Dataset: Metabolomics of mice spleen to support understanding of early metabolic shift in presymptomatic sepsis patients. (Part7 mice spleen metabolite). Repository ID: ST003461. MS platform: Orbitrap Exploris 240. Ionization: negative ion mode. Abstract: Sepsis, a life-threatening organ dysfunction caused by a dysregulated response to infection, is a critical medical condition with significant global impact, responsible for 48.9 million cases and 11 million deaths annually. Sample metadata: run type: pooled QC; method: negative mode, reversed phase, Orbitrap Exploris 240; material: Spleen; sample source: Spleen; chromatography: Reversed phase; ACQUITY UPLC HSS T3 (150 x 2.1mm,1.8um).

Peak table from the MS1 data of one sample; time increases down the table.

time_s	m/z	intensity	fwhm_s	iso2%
161	289.068	6.7e4	5	-
161	271.057	6.6e4	6	-
162	123.902	1.5e5	6	-
163	403.105	1.2e5	5	-
163	358.107	1.0e5	5	38
163	393.076	6.1e4	4	-
164	229.874	2.1e5	88	-
164	155.874	1.6e5	11	-
164	239.903	1.4e5	121	-
164	231.871	7.8e4	88	-
164	187.861	6.2e4	10	-
167	367.071	7.3e4	4	-
167	412.069	7.0e4	4	-
169	129.867	1.6e5	48	-
169	148.879	9.0e4	49	-
170	116.929	2.8e5	9	-
170	173.926	1.6e5	14	-
170	238.875	1.4e5	50	-
170	119.908	9.5e4	5	-
170	101.934	7.0e4	7	-
170	155.910	5.8e4	51	-
171	133.907	1.3e5	50	-
171	122.894	5.9e4	50	-
171	89.024	3.2e5	5	-
172	252.916	7.9e4	49	-
174	210.879	6.8e4	15	-
175	322.045	1.5e5	5	-
177	123.902	1.9e5	55	-
177	308.162	1.9e5	5	-
177	102.934	7.3e4	26	-
177	220.909	6.4e4	72	-
178	263.071	1.2e5	5	-
179	265.890	1.1e5	32	-
180	260.125	4.9e5	4	-
180	349.013	5.5e4	4	-
182	317.126	7.3e4	4	-
183	89.024	3.1e5	14	-
183	344.031	1.0e5	5	-
183	102.934	8.1e4	14	-
183	345.039	5.5e4	5	-
183	102.949	2.6e5	14	-
183	334.003	7.5e4	4	-
184	132.868	3.0e5	11	-
185	286.026	1.8e5	4	-
185	275.997	1.2e5	5	-
185	464.114	6.8e4	4	-
185	474.142	6.7e4	4	-
185	289.034	6.3e4	5	-
186	134.865	2.6e5	11	-
186	160.842	2.2e5	9	-
186	136.863	1.1e5	11	-
186	287.034	8.5e4	6	-
186	164.836	7.3e4	9	-
186	187.861	5.8e4	8	-
187	68.996	3.9e5	8	-
190	317.937	5.9e4	5	-
191	143.884	9.1e4	15	-
192	161.850	2.3e5	13	-
192	219.863	2.1e5	14	-
192	213.873	1.2e5	14	-
192	123.878	9.7e4	11	-
192	145.881	6.0e4	13	-
193	100.934	4.4e5	5	-
193	129.936	3.4e5	6	-
193	116.929	2.7e5	9	-
193	163.847	2.4e5	11	-
193	187.874	2.2e5	50	-
193	209.834	1.9e5	10	-
193	189.871	1.4e5	15	-
193	144.923	1.3e5	6	-
193	293.885	1.1e5	48	-
193	85.947	9.0e4	9	-
193	119.908	7.6e4	5	-
193	283.856	7.3e4	13	-
193	242.887	7.0e4	16	-
193	165.844	6.7e4	14	-
195	322.045	1.4e5	6	-
195	288.157	1.0e5	5	-
195	465.787	1.3e5	72	-
196	304.145	1.6e5	6	-
197	116.929	2.3e5	8	-
199	155.874	1.6e5	14	-
199	157.872	1.1e5	14	-
199	230.115	9.7e4	5	-
200	132.868	4.3e5	14	-
200	134.865	3.3e5	11	-
200	136.863	1.2e5	14	-
200	164.836	6.4e4	7	-
200	339.838	5.9e4	6	-
200	187.861	5.5e4	9	-
201	366.943	3.4e5	5	57
201	387.001	2.6e5	5	-
201	288.084	2.1e5	5	-
201	376.972	1.9e5	5	30
201	276.102	1.4e5	5	-
201	278.055	5.9e4	4	-
202	89.024	3.1e5	5	-
202	402.920	1.2e5	5	85
202	373.956	6.6e4	4	-
202	249.091	2.3e5	5	-
205	165.844	6.3e4	26	-
207	439.096	9.2e4	5	-
208	116.929	2.5e5	15	-
208	265.890	9.8e4	26	-
208	242.887	6.9e4	25	-
208	205.840	4.8e5	26	108
208	100.934	3.4e5	7	-
208	163.847	2.0e5	26	-
208	161.850	1.9e5	26	-
208	209.834	1.8e5	26	-
208	213.873	1.1e5	26	-
208	85.947	8.6e4	7	-
208	119.907	6.9e4	7	-
208	228.846	6.4e4	26	-
208	210.879	5.7e4	25	-
210	244.130	3.6e5	5	-
210	89.024	2.9e5	5	-
210	302.147	6.4e4	5	-
212	511.793	1.5e5	37	-
213	203.104	3.4e5	5	-
213	275.018	5.9e4	4	-
213	318.016	4.2e5	4	-
213	307.987	3.0e5	4	30
213	102.949	3.0e5	22	-
213	297.958	2.6e5	4	65
213	272.010	1.3e5	4	-
213	261.981	8.5e4	4	-
213	273.018	7.4e4	5	-
213	129.103	6.1e4	5	-
215	179.936	1.6e5	109	-
217	323.029	1.2e5	7	-
217	91.912	9.1e4	47	-
221	338.859	7.0e4	71	-
221	453.786	5.8e4	65	-
221	146.923	1.2e5	192	-
221	148.919	5.7e4	142	-
222	307.856	1.5e5	72	-
222	656.715	1.2e5	24	14
222	498.785	5.5e4	67	-
223	116.929	2.4e5	9	-
224	248.904	9.3e4	29	-
224	102.934	8.1e4	32	-
224	143.884	7.9e4	26	-
224	352.853	7.3e4	64	-
225	163.941	2.2e5	117	-
225	303.913	9.6e4	28	-
226	494.790	6.6e4	70	-
227	275.919	1.1e5	27	-
227	389.053	7.3e4	5	-
227	165.005	2.9e5	3	-
227	116.928	2.4e5	6	-
227	123.902	1.7e5	7	-
227	102.934	7.4e4	13	-
230	254.952	1.5e5	6	-
230	389.003	1.2e5	6	-
230	256.948	9.2e4	6	-
230	332.969	7.7e4	6	-
230	292.000	6.8e4	6	-
230	392.945	6.3e4	6	-
230	231.020	3.9e5	4	-
230	264.981	3.5e5	5	-
230	276.018	3.3e5	5	10
230	89.024	3.0e5	21	-
230	316.109	2.9e5	3	-
230	474.092	2.7e5	4	-
230	342.997	2.4e5	6	-
230	428.086	2.2e5	4	-
230	433.948	2.2e5	4	-
230	350.070	2.0e5	3	36
230	265.989	1.9e5	4	34
230	321.015	1.6e5	4	-
230	220.991	1.5e5	4	-
230	491.194	1.4e5	3	-
230	445.188	1.4e5	3	-
230	284.026	1.3e5	4	-
230	266.978	1.2e5	5	-
230	273.015	1.1e5	4	-
230	358.103	1.1e5	4	-
230	287.987	7.3e4	5	-
230	681.971	7.1e4	4	-
230	421.948	7.0e4	5	-
230	255.960	6.6e4	3	-
230	377.089	6.3e4	3	-
230	213.918	6.0e4	8	-
231	160.842	1.9e5	6	-
231	162.839	1.8e5	6	-
231	596.882	1.2e5	6	10
231	126.881	1.2e5	6	-
231	128.878	9.1e4	6	-
231	172.868	8.0e4	6	-
231	164.836	6.4e4	6	-
231	290.929	5.7e4	6	-
235	205.840	5.0e5	8	-
235	100.934	4.1e5	5	-
235	129.936	3.1e5	7	-
235	163.847	2.0e5	8	-
235	161.850	1.9e5	8	-
235	209.834	1.7e5	8	-
235	153.913	1.6e5	10	-
235	144.923	1.4e5	7	-
235	223.902	1.4e5	10	-
235	173.926	1.3e5	6	-
235	265.890	1.0e5	8	-
235	85.947	9.2e4	6	-
235	119.908	8.6e4	5	-
235	143.884	8.2e4	8	-
235	165.844	6.8e4	8	-
235	283.856	6.2e4	8	-
235	228.846	6.1e4	8	-
235	116.928	2.6e5	12	-
235	219.863	1.8e5	8	-
235	129.867	1.6e5	9	-
235	238.875	1.2e5	9	-
235	123.878	9.1e4	9	-
235	148.879	8.7e4	39	-
235	352.854	6.8e4	10	-
235	169.907	6.8e4	10	-
235	122.894	5.9e4	39	-
235	220.909	5.9e4	10	-
235	498.785	5.9e4	17	-
236	187.874	2.0e5	8	-
236	189.871	1.2e5	9	-
236	303.913	9.2e4	9	-
236	252.916	8.6e4	9	-
236	210.879	5.7e4	8	-
237	199.899	2.1e5	18	-
237	213.873	1.1e5	8	-
237	293.885	1.0e5	8	-
237	275.919	9.1e4	8	-
237	656.715	8.8e4	10	23
237	242.887	6.4e4	8	-
237	141.912	5.7e4	30	-
237	145.881	5.5e4	8	-
239	180.900	1.3e5	92	-
241	336.859	1.5e5	57	-
241	136.863	9.9e4	12	-
241	380.224	5.0e5	3	3
241	241.083	1.7e5	5	-
241	444.011	1.5e5	5	-
241	136.910	1.4e5	18	-
241	399.065	1.1e5	5	-
241	294.110	1.1e5	6	-
241	606.944	1.1e5	5	-
241	349.868	8.7e4	7	-
241	294.088	8.4e4	3	-
241	311.974	7.1e4	6	-
241	336.235	7.1e4	3	-
241	231.054	7.0e4	4	-
242	426.230	2.9e5	3	-
242	275.044	2.7e5	5	-
242	286.081	2.3e5	5	-
242	331.078	1.8e5	4	-
242	353.060	1.8e5	5	-
242	332.031	1.7e5	4	-
242	284.066	1.7e5	5	-
242	494.218	1.4e5	3	-
242	322.003	1.3e5	4	-
242	427.183	1.3e5	3	-
242	379.218	1.1e5	3	-
242	189.040	9.7e4	4	-
242	265.015	9.7e4	5	-
242	425.224	8.4e4	3	-
242	277.041	8.3e4	4	-
242	276.052	8.2e4	4	-
242	283.077	7.0e4	5	-
242	343.031	6.4e4	5	26
242	267.012	6.2e4	5	-
242	298.050	6.1e4	4	-
242	187.861	6.0e4	9	-
242	370.195	5.7e4	3	-
242	448.212	5.5e4	3	-
243	132.868	3.4e5	11	-
243	134.865	2.5e5	11	-
243	162.839	1.8e5	8	-
243	170.871	1.2e5	18	-
246	207.837	4.6e5	6	-
246	161.850	1.6e5	5	-
246	238.875	1.2e5	5	-
246	265.890	8.7e4	5	-
246	226.900	7.9e4	6	-
246	283.856	5.6e4	5	-
247	293.885	1.0e5	5	-
247	248.904	9.7e4	8	-
247	213.873	9.6e4	6	-
247	125.899	6.7e4	47	-
247	242.887	6.1e4	6	-
248	116.929	2.7e5	13	-
248	100.934	2.6e5	6	-
248	123.902	2.1e5	19	-
248	101.941	2.1e5	111	-
248	342.997	2.3e5	3	-
248	389.003	1.3e5	3	-
248	256.949	7.6e4	8	-
248	158.908	7.4e4	24	-
248	213.918	6.8e4	3	-
248	332.969	6.4e4	4	-
248	292.000	6.3e4	3	-
248	162.893	5.8e4	118	-
249	264.981	3.6e5	8	-
249	89.024	3.1e5	4	-
249	143.935	1.5e5	104	-
249	596.882	1.5e5	3	-
249	254.952	1.2e5	10	-
249	266.978	1.2e5	8	-
249	370.161	8.9e4	5	-
250	321.015	2.8e5	8	-
250	273.015	1.2e5	8	-
250	222.988	1.1e5	7	-
250	166.051	9.7e4	5	-
250	431.954	6.0e4	7	-
250	578.189	5.9e4	3	-
250	433.948	4.2e5	7	6
250	220.991	3.1e5	7	-
250	681.971	1.6e5	6	-
250	608.121	1.1e5	6	-
250	693.211	7.3e4	5	-
250	571.132	7.1e4	5	-
250	464.063	5.6e4	7	-
251	358.104	4.5e5	6	-
251	284.025	4.5e5	6	7
251	852.300	3.3e5	5	15
251	377.151	3.0e5	5	-
251	404.109	1.9e5	5	-
251	317.021	1.8e5	5	-
251	363.107	1.7e5	5	-
251	481.165	1.7e5	4	32
251	489.199	1.5e5	5	-
251	462.240	1.4e5	3	-
251	130.087	1.3e5	5	-
251	937.389	1.3e5	4	-
251	103.920	1.2e5	7	-
251	369.115	1.1e5	3	-
251	507.037	1.1e5	5	28
251	89.941	1.1e5	6	-
251	401.198	1.1e5	4	-
251	508.184	1.0e5	5	-
251	722.213	9.9e4	5	33
251	248.023	9.7e4	5	-
251	387.943	9.7e4	7	-
251	314.114	9.0e4	6	-
251	87.925	8.9e4	7	-
251	274.023	8.9e4	5	-
251	229.025	8.7e4	6	-
251	767.060	8.6e4	5	-
251	443.193	8.6e4	4	-
251	314.094	8.4e4	5	-
251	373.076	7.9e4	6	-
251	842.271	7.4e4	4	42
251	230.012	7.1e4	6	-
251	217.004	7.0e4	6	-
251	256.031	6.8e4	6	-
251	807.301	6.4e4	3	-
251	565.044	5.6e4	4	-
252	350.070	4.8e5	6	30
252	559.181	2.2e5	5	-
252	519.038	2.1e5	5	7
252	255.960	1.7e5	5	-
252	306.080	1.4e5	6	35
252	232.028	1.2e5	5	-
252	219.983	1.0e5	5	-
252	213.010	1.0e5	4	-
252	257.957	9.9e4	5	-
252	187.030	6.4e4	5	-
252	365.102	6.2e4	5	-
252	637.124	5.8e4	5	-
252	421.948	1.1e5	7	-
252	377.089	9.5e4	7	-
252	396.076	8.9e4	6	-
252	288.995	7.6e4	6	-
252	344.006	7.3e4	5	-
253	219.081	3.9e5	4	-
253	89.024	3.9e5	7	-
253	235.076	3.2e5	4	-
253	403.087	2.3e5	3	-
253	317.998	1.6e5	4	-
253	419.082	1.5e5	3	-
253	523.032	5.8e4	7	-
254	474.092	4.8e5	7	-
254	428.086	2.8e5	7	-
254	307.969	1.1e5	4	-
254	128.878	8.9e4	8	-
254	287.987	7.9e4	5	-
254	299.007	5.8e4	4	-
254	342.997	2.1e5	4	-
254	160.842	1.9e5	5	-
254	447.131	1.5e5	3	-
254	126.881	1.4e5	8	-
254	389.003	1.4e5	3	-
254	332.968	8.0e4	3	-
254	164.836	7.3e4	4	-
254	392.945	7.0e4	8	-
254	213.918	5.9e4	5	-
255	352.013	1.6e5	3	31
255	362.042	1.6e5	4	-
255	187.109	7.6e4	5	-
255	162.893	5.7e4	12	-
256	341.984	1.5e5	3	-
256	343.981	7.8e4	3	-
257	360.062	1.9e5	4	-
257	163.941	1.3e5	11	-
